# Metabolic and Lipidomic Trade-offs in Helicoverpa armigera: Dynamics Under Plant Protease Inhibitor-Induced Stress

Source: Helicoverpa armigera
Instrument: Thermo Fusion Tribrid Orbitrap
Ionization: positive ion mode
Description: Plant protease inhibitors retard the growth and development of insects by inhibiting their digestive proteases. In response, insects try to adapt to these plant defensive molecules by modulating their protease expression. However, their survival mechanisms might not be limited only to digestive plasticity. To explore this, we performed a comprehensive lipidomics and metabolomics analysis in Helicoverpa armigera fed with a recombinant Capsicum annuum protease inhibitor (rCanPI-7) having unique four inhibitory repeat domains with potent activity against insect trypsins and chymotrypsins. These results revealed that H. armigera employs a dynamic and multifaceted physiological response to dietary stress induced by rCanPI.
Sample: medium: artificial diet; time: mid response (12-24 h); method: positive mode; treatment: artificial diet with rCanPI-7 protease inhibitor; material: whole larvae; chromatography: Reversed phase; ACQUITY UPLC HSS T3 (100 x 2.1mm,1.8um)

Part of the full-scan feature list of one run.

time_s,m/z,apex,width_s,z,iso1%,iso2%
450,549.413,1.2e5,13,2,67,-
450,747.485,1.0e5,11,1,60,-
450,414.355,9.4e4,13,1,24,-
450,854.547,8.5e4,15,1,61,-
450,673.499,4.4e4,13,1,44,-
452,684.537,1.3e5,16,-,-,-
452,670.521,1.1e5,24,1,44,-
452,377.339,8.8e4,15,-,-,-
452,429.402,7.5e4,20,-,-,-
452,821.546,6.5e4,22,-,-,-
452,528.423,6.3e4,18,-,-,-
452,423.283,5.0e4,22,-,-,-
452,637.438,4.9e4,13,-,-,-
452,675.476,4.8e4,24,1,39,-
454,590.511,3.9e5,13,1,41,11
454,533.378,7.6e4,16,-,-,-
454,527.901,6.7e4,13,-,-,-
454,559.469,4.9e4,33,-,-,-
455,663.529,6.1e4,9,-,-,-
455,638.532,5.9e4,13,1,43,-
457,615.456,4.3e5,22,1,43,-
457,788.539,2.0e5,20,1,42,-
457,955.585,2.0e5,9,1,59,-
457,950.630,1.8e5,9,1,64,27
457,505.386,1.2e5,11,2,46,-
457,699.548,7.4e4,18,-,-,-
457,566.885,7.0e4,22,-,-,-
457,470.418,6.8e4,37,-,-,-
457,810.521,6.3e4,13,-,-,-
457,395.386,4.9e4,20,-,-,-
457,964.643,4.6e4,22,1,48,-
459,840.568,3.9e5,9,1,51,-
459,436.339,1.2e5,46,-,-,-
459,665.493,7.3e4,13,-,-,-
459,668.506,5.0e4,53,-,-,-
461,440.443,2.4e5,16,1,28,-
461,776.540,1.2e5,20,1,61,-
461,483.373,8.6e4,9,2,36,-
461,429.237,7.9e4,42,1,29,-
461,508.469,4.6e4,13,-,-,-
463,413.263,8.5e5,18,1,25,4
463,942.541,6.2e5,29,1,48,-
463,494.357,4.0e5,15,1,28,-
463,353.339,2.5e5,15,1,28,-
463,725.563,2.3e5,15,1,45,10
463,279.157,1.3e5,24,1,20,-
463,573.280,5.4e4,16,-,-,-
465,546.343,9.1e5,15,1,30,5
465,539.311,8.5e5,24,1,34,5
465,607.298,3.9e5,27,1,32,6
465,397.380,2.1e5,13,1,33,-
465,743.272,1.2e5,35,-,-,-
465,563.369,1.0e5,11,-,-,-
465,597.269,9.7e4,27,-,-,-
465,1055.633,5.9e4,11,-,-,-
465,551.298,5.6e4,18,-,-,-
466,295.261,1.6e5,15,1,22,-
466,263.235,1.4e5,20,1,22,-
466,312.288,9.8e4,15,1,26,-
466,707.542,7.1e4,35,-,-,-
468,687.527,5.5e5,16,1,43,12
468,675.285,2.4e5,31,1,36,-
468,907.504,1.4e5,31,1,57,19
468,772.508,7.1e4,20,1,55,-
468,437.444,6.9e4,20,-,-,-
468,665.256,5.7e4,33,1,40,-
468,530.348,4.7e4,9,-,-,-
468,904.688,4.2e4,11,1,59,-
470,814.554,9.7e5,24,1,47,-
470,496.373,2.4e5,15,1,23,-
470,616.526,2.2e5,18,1,43,-
470,661.511,1.1e5,24,-,-,-
470,744.276,4.8e4,33,-,-,-
470,879.246,4.8e4,33,-,-,-
472,371.313,8.4e5,15,1,23,-
472,393.295,3.9e5,20,1,21,-
472,470.454,2.7e5,26,1,34,-
472,448.376,2.5e5,13,1,32,-
472,811.259,7.3e4,33,1,41,-
472,860.662,6.9e4,11,-,-,-
472,259.189,6.7e4,15,-,-,-
472,453.331,5.9e4,15,-,-,-
472,326.339,5.4e4,18,-,-,-
472,733.243,4.9e4,31,-,-,-
474,738.502,1.7e5,27,1,41,-
475,828.476,2.2e5,16,1,57,15
475,781.553,1.3e5,24,-,-,-
475,966.624,7.7e4,15,1,60,-
475,750.523,7.0e4,11,1,41,-
475,682.541,4.8e4,18,-,-,-
477,792.570,6.5e5,15,1,45,11
477,950.629,5.0e5,11,1,61,20
477,567.377,4.3e5,15,1,33,-
477,955.585,3.2e5,13,1,62,20
477,754.497,2.7e5,24,1,44,-
477,818.526,2.4e5,15,1,45,-
477,545.395,1.7e5,13,1,34,-
477,821.545,1.2e5,22,1,31,-
477,971.556,8.9e4,13,1,64,-
477,659.496,7.2e4,22,-,-,-
477,816.635,7.1e4,13,1,45,-
477,415.332,6.9e4,13,-,-,-
477,416.371,5.4e4,18,-,-,-
477,738.547,4.1e4,15,1,55,-
479,368.423,3.1e5,20,1,27,-
481,437.321,1.4e5,16,1,25,-
483,593.392,1.0e5,15,1,33,-
483,772.610,8.0e4,11,1,45,-
483,579.496,6.3e4,15,-,-,-
483,633.480,5.5e4,16,-,-,-
483,957.564,4.6e4,11,-,-,-
483,316.319,4.4e4,13,-,-,-
485,770.529,1.1e5,22,1,54,-
485,762.490,5.1e4,13,1,41,-
485,541.349,5.0e4,26,1,51,-
486,728.483,4.5e4,16,1,46,-
486,370.365,4.1e4,20,-,-,-
488,728.584,8.9e4,13,1,50,-
490,471.380,1.3e5,24,1,41,-
490,442.350,4.4e4,13,-,-,-
492,379.355,1.5e5,21,1,26,-
492,530.502,1.4e5,17,-,-,-
492,684.558,1.3e5,15,1,38,-
492,645.493,8.0e4,19,1,41,-
492,401.337,5.5e4,28,-,-,-
494,476.370,9.9e4,20,1,28,-
494,522.412,7.4e4,28,-,-,-
494,507.363,6.8e4,17,-,-,-
496,551.421,1.2e5,17,1,43,-
496,454.328,1.1e5,21,1,36,-
497,454.459,3.3e5,17,1,35,-
497,340.355,2.1e5,17,-,-,-
499,680.525,4.2e5,19,-,-,-
499,367.355,2.7e5,17,1,29,-
499,1011.611,1.9e5,13,1,54,22
499,640.532,1.8e5,15,1,53,-
499,506.418,1.6e5,15,1,38,-
499,568.424,1.4e5,19,1,46,-
499,454.495,1.1e5,13,-,-,-
499,534.448,9.8e4,10,-,-,-
499,484.433,8.3e4,22,-,-,-
499,612.506,8.0e4,17,-,-,-
499,1197.661,7.6e4,11,-,-,-
499,423.272,7.6e4,24,-,-,-
499,429.402,7.5e4,30,-,-,-
499,389.336,7.4e4,11,-,-,-
499,1197.995,7.1e4,11,-,-,-
499,722.589,6.4e4,15,-,-,-
499,1008.662,6.2e4,17,-,-,-
499,686.515,6.1e4,11,-,-,-
499,702.860,5.8e4,19,-,-,-
499,555.852,4.9e4,61,-,-,-
499,334.301,4.6e4,81,-,-,-
499,692.830,4.4e4,15,-,-,-
501,489.390,2.4e5,15,-,-,-
501,511.373,1.6e5,10,1,24,-
501,362.924,1.6e5,28,-,-,-
501,566.885,1.4e5,24,-,-,-
501,498.898,1.1e5,87,-,-,-
501,487.646,1.1e5,11,-,-,-
501,511.324,1.1e5,41,2,92,-
501,341.358,8.6e4,15,-,-,-
501,488.869,7.6e4,30,-,-,-
501,428.382,7.2e4,30,-,-,-
501,533.428,6.9e4,8,-,-,-
501,634.872,6.9e4,30,-,-,-
501,311.256,6.8e4,68,-,-,-
501,582.542,5.4e4,15,-,-,-
501,621.891,4.7e4,8,-,-,-
501,496.469,4.5e4,11,-,-,-
501,375.321,4.2e4,22,-,-,-
503,430.911,1.9e5,97,-,-,-
503,1197.327,8.3e4,13,-,-,-
503,424.894,5.0e4,28,-,-,-
505,671.482,9.8e5,43,1,44,-
505,481.324,1.1e5,17,-,-,-
505,693.538,9.5e4,21,-,-,-
505,645.467,8.8e4,30,-,-,-
505,687.456,8.4e4,22,-,-,-
505,599.377,6.4e4,19,2,69,-
507,679.521,1.1e6,19,-,-,-
507,818.526,3.2e5,9,1,44,-
507,638.531,2.9e5,9,1,40,-
507,312.324,2.9e5,17,1,19,-
507,520.397,2.7e5,11,1,33,-
507,460.412,2.6e5,13,1,37,-
507,596.506,2.5e5,11,1,36,-
507,1006.655,2.2e5,19,1,72,-
507,631.430,2.2e5,13,1,35,-
507,723.486,2.0e5,7,-,-,-
507,637.511,1.6e5,9,1,39,-
507,635.422,1.4e5,7,-,-,-
507,756.553,1.4e5,32,1,53,-
507,732.558,1.3e5,15,1,48,-
507,504.401,1.2e5,19,1,45,-
507,636.516,1.2e5,9,-,-,-
507,694.558,1.1e5,13,-,-,-
507,638.495,9.6e4,22,-,-,-
507,992.733,9.6e4,15,-,-,-
507,621.467,9.2e4,17,-,-,-
507,226.950,9.0e4,98,-,-,-
507,836.536,8.9e4,7,-,-,-
507,587.424,8.6e4,9,-,-,-
507,328.832,8.0e4,13,-,-,-
507,490.394,7.9e4,13,-,-,-
507,682.521,7.8e4,9,-,-,-
507,639.499,7.6e4,19,-,-,-
507,992.464,7.6e4,22,-,-,-
507,643.450,7.4e4,17,-,-,-
507,352.895,7.4e4,17,-,-,-
507,556.856,6.3e4,32,-,-,-
507,484.513,6.2e4,20,-,-,-
507,543.399,6.1e4,9,-,-,-
507,691.508,6.1e4,17,-,-,-
507,425.375,5.0e4,17,-,-,-
509,484.449,1.1e6,15,1,49,-
509,615.364,1.0e6,13,1,44,10
509,763.528,9.7e5,7,1,36,-
509,820.602,9.4e5,15,1,52,13
509,608.485,8.7e5,11,1,41,-
509,637.437,8.5e5,9,1,47,-
509,613.440,8.4e5,9,1,38,-
509,822.558,8.2e5,7,1,50,16
509,701.503,7.4e5,7,1,34,-
509,703.520,7.2e5,9,1,43,-
509,745.518,6.9e5,7,1,44,-
509,639.454,6.6e5,7,-,-,-
509,783.568,5.9e5,11,-,-,-
509,729.536,5.4e5,7,1,59,10
509,740.563,5.3e5,9,1,50,-
509,749.500,5.1e5,7,1,52,-
509,820.542,4.8e5,26,1,43,-
509,597.445,4.7e5,9,1,45,-
509,842.583,4.7e5,7,1,49,-
509,937.574,4.5e5,7,1,60,-
509,484.443,4.5e5,15,-,-,-
509,785.510,4.2e5,7,-,-,-
509,595.490,4.0e5,11,1,45,-
509,794.586,3.9e5,9,1,55,-
509,725.502,3.8e5,7,-,-,-
509,593.474,3.7e5,13,1,34,-
509,485.451,3.5e5,15,-,-,-
509,804.547,3.2e5,7,-,-,-
509,780.548,3.0e5,9,1,48,-
509,759.576,3.0e5,11,-,-,-
509,840.568,2.9e5,11,1,56,-
509,758.529,2.8e5,22,1,39,-
509,947.497,2.7e5,74,1,56,20
509,785.584,2.6e5,11,-,-,-
509,760.580,2.6e5,9,1,29,-
509,1098.826,2.5e5,7,1,72,-
509,557.453,2.5e5,17,1,49,-
509,589.440,2.5e5,15,1,35,-
509,812.536,2.4e5,7,-,-,-
509,751.517,2.2e5,7,-,-,-
509,969.479,2.0e5,59,1,45,17
509,663.450,2.0e5,159,-,-,-
509,737.513,1.9e5,11,-,-,-
509,611.424,1.9e5,7,-,-,-
509,640.547,1.7e5,7,-,-,-
509,606.469,1.6e5,15,1,48,-
509,573.448,1.6e5,15,1,47,-
509,485.438,1.6e5,17,-,-,-
509,776.539,1.4e5,11,-,-,-
509,700.487,1.4e5,9,-,-,-
509,577.441,1.4e5,7,-,-,-
509,315.251,1.4e5,13,-,-,-
509,915.592,1.3e5,7,-,-,-
509,657.478,1.3e5,7,-,-,-
509,633.466,1.3e5,15,-,-,-
509,989.913,1.2e5,11,-,-,-
509,683.518,1.2e5,7,-,-,-
509,678.562,1.2e5,15,1,51,-
509,485.359,1.2e5,9,-,-,-
509,660.422,1.1e5,11,1,68,-
509,631.490,1.1e5,11,-,-,-
509,788.612,1.1e5,9,-,-,-
509,640.511,1.1e5,20,-,-,-
509,633.445,1.1e5,7,-,-,-
509,944.551,1.0e5,37,-,-,-
509,684.537,9.6e4,7,-,-,-
509,365.103,9.5e4,21,-,-,-
509,795.530,9.3e4,18,-,-,-
509,689.492,8.4e4,11,-,-,-
509,269.209,8.2e4,101,-,-,-
509,631.450,8.1e4,13,-,-,-
509,635.482,8.1e4,9,-,-,-
509,313.235,7.7e4,69,-,-,-
509,544.433,7.5e4,9,-,-,-
509,688.516,6.7e4,26,-,-,-
509,320.285,6.5e4,133,-,-,-
509,452.406,6.1e4,9,-,-,-
509,536.428,5.8e4,20,-,-,-
509,778.495,5.8e4,30,-,-,-
509,563.424,5.8e4,9,-,-,-
509,462.392,5.7e4,13,-,-,-
509,577.865,5.4e4,21,-,-,-
509,1059.447,5.4e4,28,-,-,-
509,723.537,4.8e4,9,-,-,-
509,327.251,4.6e4,54,-,-,-
511,506.451,8.7e5,19,1,29,-
511,790.555,5.1e5,13,1,56,-
511,633.505,4.9e5,18,1,39,-
511,663.527,4.2e5,13,1,49,-
511,838.552,2.1e5,11,1,46,-
511,651.515,1.9e5,20,-,-,-
511,719.503,1.9e5,7,-,-,-
511,647.496,1.6e5,15,1,54,48
511,714.547,1.3e5,13,-,-,-
511,384.381,1.2e5,17,-,-,-
511,311.183,1.0e5,28,-,-,-
511,696.573,9.4e4,13,-,-,-
511,628.511,8.7e4,30,-,-,-
511,834.580,8.0e4,18,-,-,-
511,420.882,7.8e4,108,-,-,-
511,275.199,7.1e4,32,-,-,-
511,337.271,7.0e4,39,-,-,-
511,975.727,5.3e4,18,-,-,-
511,1127.434,4.7e4,24,-,-,-
513,664.511,3.4e5,18,1,44,-
513,552.480,2.6e5,13,1,50,-
513,991.461,9.8e4,52,-,-,-
513,566.415,6.9e4,9,-,-,-
513,311.220,6.0e4,86,-,-,-
513,333.165,5.3e4,20,-,-,-
514,774.523,7.6e4,30,-,-,-
514,322.308,6.7e4,15,-,-,-
514,429.086,5.5e4,114,-,-,-
514,405.370,4.2e4,26,-,-,-
516,962.669,8.1e5,9,1,65,20
516,697.654,5.2e5,9,1,54,-
516,775.563,4.9e5,24,-,-,-
516,669.466,3.5e5,15,1,35,-
516,321.313,2.1e5,13,-,-,-
516,586.537,1.7e5,17,1,49,-
516,1007.577,1.4e5,7,1,45,-
516,233.657,7.8e4,7,-,-,-
518,955.564,1.1e6,13,1,56,20
518,816.570,7.4e5,24,1,54,-
518,961.646,3.4e5,13,1,19,-
518,429.370,2.5e5,13,1,35,-
518,794.526,1.4e5,13,-,-,-
518,766.703,1.3e5,7,-,-,-
518,934.681,1.1e5,9,-,-,-
518,898.539,1.1e5,18,1,56,-
518,811.543,4.2e4,17,2,108,-
520,772.544,1.1e6,15,1,45,-
520,635.496,1.1e6,15,1,37,9
520,508.454,4.4e5,15,1,29,-
520,730.498,2.4e5,22,1,46,-
520,585.589,9.3e4,15,-,-,-
520,789.529,7.4e4,18,2,69,-
520,830.492,5.3e4,18,-,-,-
520,874.781,5.1e4,56,-,-,-
520,780.511,4.6e4,15,-,-,-
520,945.559,4.2e4,24,-,-,-
520,659.495,4.1e4,17,-,-,-
522,681.537,6.7e5,30,1,47,12
522,431.193,2.1e5,9,-,-,-
522,714.503,1.5e5,24,1,46,-
522,395.365,1.5e5,15,1,34,-
522,689.471,1.3e5,26,1,50,-
522,580.431,1.1e5,13,1,37,-
522,928.534,9.7e4,31,-,-,-
522,585.488,6.8e4,37,-,-,-
522,605.461,4.6e4,17,-,-,-
524,774.560,9.9e5,24,-,-,-
524,874.539,6.8e5,18,1,48,18
524,647.508,5.2e5,17,1,37,-
524,768.508,4.1e5,9,1,52,-
524,510.485,2.0e5,30,1,41,-
524,766.461,1.8e5,24,1,50,-
524,487.375,1.5e5,15,1,42,-
524,857.513,1.4e5,15,1,42,-
524,879.494,9.2e4,13,-,-,-
524,664.453,7.9e4,177,-,-,-
524,415.145,7.6e4,13,-,-,-
524,393.370,7.1e4,13,-,-,-
524,379.257,6.4e4,13,-,-,-
524,702.209,5.6e4,13,-,-,-
524,767.517,5.0e4,13,2,104,-
524,777.570,4.6e4,9,-,-,-
524,485.287,4.5e4,11,-,-,-
524,414.267,4.2e4,41,-,-,-
525,661.511,1.0e6,17,1,37,-
525,756.513,7.4e5,18,1,42,-
525,419.313,4.8e5,30,-,-,-
525,431.159,2.1e5,11,1,23,-
525,806.492,1.1e5,15,-,-,-
525,580.454,1.1e5,13,-,-,-
525,683.494,1.1e5,15,1,47,-
525,745.503,8.6e4,18,2,82,-
525,527.368,6.9e4,7,-,-,-
525,585.409,6.4e4,13,-,-,-
525,888.529,5.6e4,15,-,-,-
525,309.204,5.3e4,46,-,-,-
525,531.437,4.6e4,17,-,-,-
525,400.412,4.4e4,11,-,-,-
525,977.663,4.4e4,20,-,-,-
525,732.542,4.4e4,31,-,-,-
